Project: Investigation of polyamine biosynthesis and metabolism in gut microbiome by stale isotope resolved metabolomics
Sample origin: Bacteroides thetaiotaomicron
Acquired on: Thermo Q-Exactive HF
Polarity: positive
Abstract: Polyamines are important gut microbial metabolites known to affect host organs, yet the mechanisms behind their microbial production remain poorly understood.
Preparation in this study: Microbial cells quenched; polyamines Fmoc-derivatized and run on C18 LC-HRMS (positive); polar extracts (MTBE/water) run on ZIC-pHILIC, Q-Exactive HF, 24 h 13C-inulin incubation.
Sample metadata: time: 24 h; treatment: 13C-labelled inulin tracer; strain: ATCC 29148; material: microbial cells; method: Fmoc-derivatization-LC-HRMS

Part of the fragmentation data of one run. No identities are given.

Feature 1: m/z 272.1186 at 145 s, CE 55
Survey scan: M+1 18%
Strong (25-60%): 160.055 / 134.039 / 176.086 / 157.904 / 188.087 / 155.900 / 229.076 / 158.076 / 136.061 / 71.027 / 228.955 / 61.017
Very strong (above 60% of base peak): 249.103 / 84.960 / 203.097 / 231.092 / 244.949 / 186.071

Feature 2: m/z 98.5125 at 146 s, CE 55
Weak (below 5%): 56.943 / 90.948 / 69.034 / 97.010 / 88.005
Medium (5-25%): 81.071 / 87.005 / 72.938 / 70.066 / 71.050 / 67.953
Very strong (above 60% of base peak): 68.953 / 56.966

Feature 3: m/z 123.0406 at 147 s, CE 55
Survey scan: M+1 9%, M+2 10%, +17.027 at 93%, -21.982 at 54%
Strong (25-60%): 96.045 / 80.050 / 100.025 / 100.939 / 81.071 / 118.035 / 67.055 / 117.966
Very strong (above 60% of base peak): 95.050 / 79.055 / 82.929

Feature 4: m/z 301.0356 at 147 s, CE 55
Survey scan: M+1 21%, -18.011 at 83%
Medium (5-25%): 194.024 / 130.065 / 253.039 / 187.018 / 272.944 / 87.002 / 74.096 / 210.040
Strong (25-60%): 244.949 / 133.008 / 151.018
Very strong (above 60% of base peak): 230.024 / 176.014

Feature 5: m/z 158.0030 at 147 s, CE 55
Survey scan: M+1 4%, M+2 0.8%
Weak (below 5%): 148.018 / 130.008 / 60.987
Medium (5-25%): 120.024
Strong (25-60%): 125.003 / 106.992 / 78.998
Very strong (above 60% of base peak): 97.008

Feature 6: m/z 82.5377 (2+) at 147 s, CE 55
Weak (below 5%): 76.516 / 80.058 / 91.543 / 81.034 / 65.867
Medium (5-25%): 82.538 / 100.025 / 72.029 / 55.055 / 71.530 / 62.025 / 67.511 / 56.050 / 59.522 / 118.035
Strong (25-60%): 80.035 / 56.966
Very strong (above 60% of base peak): 71.030

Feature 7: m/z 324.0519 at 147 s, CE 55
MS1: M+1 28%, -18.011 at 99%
Medium (5-25%): 178.078 / 248.977 / 304.868 / 187.019 / 151.019 / 174.034 / 235.021 / 192.045 / 137.959 / 56.966 / 149.819 / 141.059 / 131.958
Strong (25-60%): 204.934 / 204.987
Very strong (above 60% of base peak): 179.086

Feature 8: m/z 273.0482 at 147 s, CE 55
Strong (25-60%): 188.087 / 244.949 / 216.955 / 176.014 / 229.077 / 136.062 / 157.904 / 228.954 / 132.024 / 151.019 / 56.966
Very strong (above 60% of base peak): 249.103 / 203.097 / 231.092 / 134.039 / 84.960 / 97.008 / 176.086

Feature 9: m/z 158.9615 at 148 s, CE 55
Weak (below 5%): 148.019 / 130.008 / 55.935 / 60.987 / 72.938
Medium (5-25%): 120.024
Strong (25-60%): 125.003 / 78.998 / 106.992
Very strong (above 60% of base peak): 97.008

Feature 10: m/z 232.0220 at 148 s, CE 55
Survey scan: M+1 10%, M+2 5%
Weak (below 5%): 152.965
Medium (5-25%): 78.998 / 61.011 / 106.992 / 209.006 / 120.024 / 184.019 / 156.024 / 208.955 / 227.016 / 148.019 / 174.035
Strong (25-60%): 179.013 / 125.003
Very strong (above 60% of base peak): 97.008 / 151.018 / 133.008 / 161.003

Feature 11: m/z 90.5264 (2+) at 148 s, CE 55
Weak (below 5%): 58.505 / 51.233 / 65.904
Medium (5-25%): 72.938 / 87.005 / 115.965 / 131.975 / 79.019 / 58.786 / 88.005 / 65.881 / 65.883 / 111.613 / 77.661 / 92.488
Strong (25-60%): 113.964 / 56.966
Very strong (above 60% of base peak): 68.953

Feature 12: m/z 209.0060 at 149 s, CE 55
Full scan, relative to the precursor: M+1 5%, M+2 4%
Weak (below 5%): 170.976 / 120.024 / 156.024
Medium (5-25%): 161.003 / 179.013 / 61.011 / 184.970 / 125.003 / 181.065 / 106.992 / 78.998 / 153.070 / 152.965
Strong (25-60%): 97.008 / 151.018 / 174.985 / 133.008
Very strong (above 60% of base peak): 75.027

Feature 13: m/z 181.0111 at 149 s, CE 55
Weak (below 5%): 61.011 / 179.081 / 154.073 / 169.065 / 70.066 / 175.985 / 152.907
Medium (5-25%): 75.027 / 181.011 / 78.998 / 151.018 / 120.024 / 133.008 / 125.071
Strong (25-60%): 97.008 / 152.062 / 174.985
Very strong (above 60% of base peak): 153.070

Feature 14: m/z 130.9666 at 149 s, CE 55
Weak (below 5%): 107.951 / 88.113 / 125.961 / 89.940 / 102.014 / 130.967
Medium (5-25%): 120.024 / 60.987 / 71.930
Strong (25-60%): 78.998
Very strong (above 60% of base peak): 97.008

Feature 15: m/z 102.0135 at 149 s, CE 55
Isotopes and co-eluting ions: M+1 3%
Weak (below 5%): 102.013
Medium (5-25%): 60.987
Strong (25-60%): 78.998
Very strong (above 60% of base peak): 97.008

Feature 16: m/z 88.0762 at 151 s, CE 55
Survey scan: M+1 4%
Weak (below 5%): 70.066 / 62.969
Very strong (above 60% of base peak): 88.076

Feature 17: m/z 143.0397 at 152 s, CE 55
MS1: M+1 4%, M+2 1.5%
Medium (5-25%): 138.034 / 60.987 / 102.013
Strong (25-60%): 78.998
Very strong (above 60% of base peak): 120.024 / 97.008

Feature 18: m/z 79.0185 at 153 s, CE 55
Weak (below 5%): 79.019 / 72.938 / 74.976 / 56.702 / 53.040 / 63.998
Medium (5-25%): 76.516 / 67.511 / 60.987 / 58.506
Very strong (above 60% of base peak): 56.966

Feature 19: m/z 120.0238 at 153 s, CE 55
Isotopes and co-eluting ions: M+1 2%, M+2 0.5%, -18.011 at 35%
Strong (25-60%): 91.055 / 78.998 / 100.088
Very strong (above 60% of base peak): 97.008 / 120.024 / 103.055

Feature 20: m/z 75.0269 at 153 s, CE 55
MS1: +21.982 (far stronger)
Weak (below 5%): 56.050 / 57.034 / 58.030 / 72.029 / 56.966 / 53.003 / 65.694 / 72.217 / 65.809 / 71.530 / 71.266 / 63.254 / 65.852 / 50.937 / 51.116
Medium (5-25%): 58.996 / 60.004
Very strong (above 60% of base peak): 75.027

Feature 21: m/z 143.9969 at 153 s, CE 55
Medium (5-25%): 138.035 / 78.998 / 100.020 / 56.087 / 106.936 / 53.055
Strong (25-60%): 120.024 / 121.967 / 84.960 / 62.930
Very strong (above 60% of base peak): 97.008

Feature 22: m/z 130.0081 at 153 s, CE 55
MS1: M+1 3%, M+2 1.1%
Weak (below 5%): 102.013
Medium (5-25%): 120.024 / 60.987
Strong (25-60%): 78.998
Very strong (above 60% of base peak): 97.008

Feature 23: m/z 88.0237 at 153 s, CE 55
Very strong (above 60% of base peak): 72.045 / 70.066

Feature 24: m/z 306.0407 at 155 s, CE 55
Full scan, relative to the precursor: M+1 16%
Medium (5-25%): 235.022 / 210.034 / 61.011 / 206.201 / 78.998 / 283.087 / 253.032 / 234.971 / 156.024 / 174.034 / 252.982 / 199.022
Strong (25-60%): 205.029 / 181.011 / 97.008
Very strong (above 60% of base peak): 187.018 / 151.018 / 133.008

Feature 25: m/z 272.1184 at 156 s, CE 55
Medium (5-25%): 157.904 / 188.086 / 186.071 / 226.254 / 261.988
Strong (25-60%): 203.097 / 244.949 / 176.086 / 160.055 / 229.077 / 84.960 / 120.024
Very strong (above 60% of base peak): 249.102 / 231.092

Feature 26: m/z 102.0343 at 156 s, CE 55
Medium (5-25%): 60.987
Strong (25-60%): 78.998
Very strong (above 60% of base peak): 97.008

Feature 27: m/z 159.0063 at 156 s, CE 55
Weak (below 5%): 72.938 / 56.966 / 128.951
Medium (5-25%): 78.998 / 120.024 / 130.008 / 55.935 / 148.019
Strong (25-60%): 125.003 / 106.992
Very strong (above 60% of base peak): 97.008

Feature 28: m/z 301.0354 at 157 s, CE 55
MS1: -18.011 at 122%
Medium (5-25%): 208.212 / 133.008 / 97.008 / 272.943 / 228.954 / 205.029 / 235.022 / 77.030 / 57.072 / 75.027 / 211.086 / 144.095 / 67.955
Strong (25-60%): 176.014 / 244.949 / 151.018 / 130.065
Very strong (above 60% of base peak): 230.024

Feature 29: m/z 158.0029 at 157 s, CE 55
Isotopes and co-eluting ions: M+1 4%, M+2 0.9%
Weak (below 5%): 130.008 / 148.019 / 60.987
Medium (5-25%): 120.024
Strong (25-60%): 125.003 / 106.992 / 78.998
Very strong (above 60% of base peak): 97.008

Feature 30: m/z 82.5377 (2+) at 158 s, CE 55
Weak (below 5%): 118.035 / 59.522 / 101.026 / 91.543 / 76.516 / 62.025 / 81.034 / 68.527
Medium (5-25%): 82.538 / 71.530 / 72.029 / 55.055 / 67.511 / 56.050
Strong (25-60%): 56.966 / 80.035 / 100.025
Very strong (above 60% of base peak): 71.030

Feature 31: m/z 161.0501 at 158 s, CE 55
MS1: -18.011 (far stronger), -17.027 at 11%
Weak (below 5%): 137.987 / 137.039 / 84.960 / 115.970 / 133.065 / 119.086
Medium (5-25%): 151.001 / 120.024 / 78.998 / 161.050 / 56.966 / 151.018 / 133.008 / 114.971 / 105.070 / 151.055
Strong (25-60%): 97.008
Very strong (above 60% of base peak): 138.034

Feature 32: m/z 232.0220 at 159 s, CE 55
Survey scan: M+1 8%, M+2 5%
Weak (below 5%): 174.034 / 130.008 / 75.027
Medium (5-25%): 78.998 / 61.011 / 106.992 / 209.006 / 120.024 / 156.024 / 184.018 / 227.017 / 208.955
Strong (25-60%): 179.013 / 125.003
Very strong (above 60% of base peak): 97.008 / 151.018 / 133.008 / 161.003

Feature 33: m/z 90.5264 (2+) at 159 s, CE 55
Weak (below 5%): 71.930 / 68.430 / 118.927 / 147.093 / 77.999 / 74.215
Medium (5-25%): 87.005 / 72.938 / 131.974 / 79.019 / 115.964 / 67.511 / 65.039 / 76.516 / 98.512
Strong (25-60%): 113.964 / 56.966
Very strong (above 60% of base peak): 68.953

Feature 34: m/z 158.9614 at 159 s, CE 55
Weak (below 5%): 55.935 / 148.019 / 60.987 / 72.938 / 56.966
Medium (5-25%): 120.024 / 130.008
Strong (25-60%): 125.003 / 106.992 / 78.998
Very strong (above 60% of base peak): 97.008

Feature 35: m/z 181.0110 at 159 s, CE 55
Weak (below 5%): 120.024 / 179.081 / 169.065 / 121.065 / 70.066 / 156.975
Medium (5-25%): 75.027 / 181.011 / 78.998 / 151.018 / 133.008 / 61.011 / 125.071 / 154.073
Strong (25-60%): 97.008 / 152.062 / 174.985
Very strong (above 60% of base peak): 153.070

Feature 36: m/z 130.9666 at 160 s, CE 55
Weak (below 5%): 107.951 / 125.961 / 89.940 / 102.014 / 88.113
Medium (5-25%): 78.998 / 120.024 / 60.987 / 71.930
Very strong (above 60% of base peak): 97.008

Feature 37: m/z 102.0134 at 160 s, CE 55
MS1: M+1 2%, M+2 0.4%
Medium (5-25%): 60.987
Strong (25-60%): 78.998
Very strong (above 60% of base peak): 97.008

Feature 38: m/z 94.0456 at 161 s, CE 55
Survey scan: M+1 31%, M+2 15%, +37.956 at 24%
Medium (5-25%): 70.900 / 76.960 / 68.045 / 62.886 / 73.956 / 62.918 / 55.947 / 91.115 / 80.962 / 77.000
Strong (25-60%): 91.002 / 56.966 / 91.055 / 53.039 / 81.997
Very strong (above 60% of base peak): 67.055

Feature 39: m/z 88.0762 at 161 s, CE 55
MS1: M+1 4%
Weak (below 5%): 70.066
Very strong (above 60% of base peak): 88.076

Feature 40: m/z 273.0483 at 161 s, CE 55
Medium (5-25%): 160.055 / 163.030 / 63.044 / 105.070 / 174.071
Strong (25-60%): 229.077 / 56.966 / 97.008 / 157.904 / 151.018 / 203.097 / 231.092 / 133.008 / 84.961 / 120.024 / 176.014
Very strong (above 60% of base peak): 244.949 / 249.103

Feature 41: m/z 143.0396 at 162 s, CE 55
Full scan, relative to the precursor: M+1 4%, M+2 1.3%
Medium (5-25%): 78.998 / 60.987 / 138.034 / 143.040 / 135.859 / 80.994 / 84.960 / 122.114
Very strong (above 60% of base peak): 120.024 / 97.008

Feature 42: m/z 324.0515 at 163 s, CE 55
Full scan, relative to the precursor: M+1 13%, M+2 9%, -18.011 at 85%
Medium (5-25%): 181.011 / 248.976 / 151.018 / 97.008 / 84.960 / 222.960 / 75.027 / 174.034 / 213.004 / 93.119 / 86.097 / 200.240 / 75.992 / 131.018
Strong (25-60%): 178.078 / 187.018 / 204.987
Very strong (above 60% of base peak): 179.086

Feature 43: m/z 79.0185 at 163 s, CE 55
Weak (below 5%): 79.019 / 58.505 / 79.022 / 53.039 / 60.892
Medium (5-25%): 76.516 / 67.511 / 60.987
Very strong (above 60% of base peak): 56.966

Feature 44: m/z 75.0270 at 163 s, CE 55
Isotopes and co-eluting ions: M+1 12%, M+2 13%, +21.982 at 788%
Weak (below 5%): 72.029 / 56.966 / 57.034 / 56.050 / 58.030 / 53.003 / 68.474 / 65.817 / 68.472 / 57.820 / 65.798 / 57.045 / 68.503 / 65.814 / 60.521
Medium (5-25%): 58.996 / 60.004
Very strong (above 60% of base peak): 75.027

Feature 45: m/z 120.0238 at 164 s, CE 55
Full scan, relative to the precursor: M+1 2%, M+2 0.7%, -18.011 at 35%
Medium (5-25%): 74.096
Strong (25-60%): 91.055 / 60.898
Very strong (above 60% of base peak): 120.024 / 97.008 / 103.055

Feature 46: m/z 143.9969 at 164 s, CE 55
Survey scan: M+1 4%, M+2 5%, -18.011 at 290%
Medium (5-25%): 66.002
Strong (25-60%): 78.998 / 138.034
Very strong (above 60% of base peak): 97.008 / 120.024 / 121.966 / 84.960 / 62.930

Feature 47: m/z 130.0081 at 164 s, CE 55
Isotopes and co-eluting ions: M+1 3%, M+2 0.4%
Weak (below 5%): 102.013
Medium (5-25%): 120.024 / 60.987
Strong (25-60%): 78.998
Very strong (above 60% of base peak): 97.008

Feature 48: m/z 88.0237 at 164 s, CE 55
Very strong (above 60% of base peak): 70.066 / 71.014 / 88.022 / 67.953

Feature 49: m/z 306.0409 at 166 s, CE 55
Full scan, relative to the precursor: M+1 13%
Weak (below 5%): 190.981 / 120.024 / 188.022
Medium (5-25%): 235.021 / 61.011 / 210.034 / 234.971 / 156.024 / 253.032 / 78.998 / 199.021 / 130.065
Strong (25-60%): 205.029 / 97.008 / 181.011
Very strong (above 60% of base peak): 187.018 / 151.018 / 133.008

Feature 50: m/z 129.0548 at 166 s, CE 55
Weak (below 5%): 102.014
Medium (5-25%): 78.998 / 120.024 / 60.987
Very strong (above 60% of base peak): 97.008

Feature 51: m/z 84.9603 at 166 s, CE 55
Weak (below 5%): 56.050
Medium (5-25%): 71.953
Very strong (above 60% of base peak): 56.966 / 84.960

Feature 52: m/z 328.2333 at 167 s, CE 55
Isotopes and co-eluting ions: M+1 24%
Strong (25-60%): 72.082 / 284.956 / 68.998 / 56.965 / 175.956 / 84.975 / 89.060 / 185.015 / 81.918 / 76.077 / 94.999 / 190.031
Very strong (above 60% of base peak): 129.018 / 70.066

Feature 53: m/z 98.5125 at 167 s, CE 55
Weak (below 5%): 67.953 / 90.948 / 56.943 / 88.005 / 57.936 / 97.010 / 81.034 / 55.935 / 95.969
Medium (5-25%): 70.066 / 72.938 / 81.071 / 71.050 / 87.005
Very strong (above 60% of base peak): 68.953 / 56.966

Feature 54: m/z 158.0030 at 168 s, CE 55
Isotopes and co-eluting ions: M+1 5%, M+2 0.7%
Weak (below 5%): 60.987 / 148.018 / 130.008
Medium (5-25%): 120.024
Strong (25-60%): 125.003 / 106.992 / 78.998
Very strong (above 60% of base peak): 97.008

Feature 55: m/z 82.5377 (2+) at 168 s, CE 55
Weak (below 5%): 71.530 / 56.050 / 118.035 / 59.522 / 67.511 / 123.041 / 81.034 / 94.046 / 50.517 / 91.543
Medium (5-25%): 100.025 / 72.029 / 55.055 / 62.025
Strong (25-60%): 80.035 / 82.538 / 56.966
Very strong (above 60% of base peak): 71.030

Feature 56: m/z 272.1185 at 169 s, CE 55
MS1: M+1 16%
Medium (5-25%): 160.055 / 79.878
Strong (25-60%): 229.076 / 120.024 / 203.097 / 84.960 / 97.008 / 244.948 / 188.087 / 213.082 / 157.904 / 247.087 / 202.996 / 167.086 / 154.908 / 74.067
Very strong (above 60% of base peak): 249.103 / 231.093

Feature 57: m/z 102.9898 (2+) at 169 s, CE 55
Medium (5-25%): 120.024 / 60.987
Strong (25-60%): 78.998
Very strong (above 60% of base peak): 97.008

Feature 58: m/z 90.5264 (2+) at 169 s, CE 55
Weak (below 5%): 88.024 / 63.325 / 76.516 / 68.491
Medium (5-25%): 131.975 / 87.005 / 115.964 / 72.938 / 79.019 / 67.511 / 88.005 / 71.930 / 98.513 / 68.494 / 63.323
Strong (25-60%): 56.966 / 113.964
Very strong (above 60% of base peak): 68.953

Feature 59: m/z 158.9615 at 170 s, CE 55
Weak (below 5%): 130.008 / 148.019 / 72.938 / 128.951 / 60.987
Medium (5-25%): 120.024 / 55.935
Strong (25-60%): 125.003 / 106.992 / 78.998
Very strong (above 60% of base peak): 97.008

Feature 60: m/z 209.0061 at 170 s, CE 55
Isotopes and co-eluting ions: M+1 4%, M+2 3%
Weak (below 5%): 184.019 / 156.024 / 170.976 / 120.024
Medium (5-25%): 161.003 / 179.013 / 61.011 / 184.969 / 125.003 / 181.065 / 78.998 / 106.992 / 209.006
Strong (25-60%): 97.008 / 151.018 / 174.985 / 133.008
Very strong (above 60% of base peak): 75.027
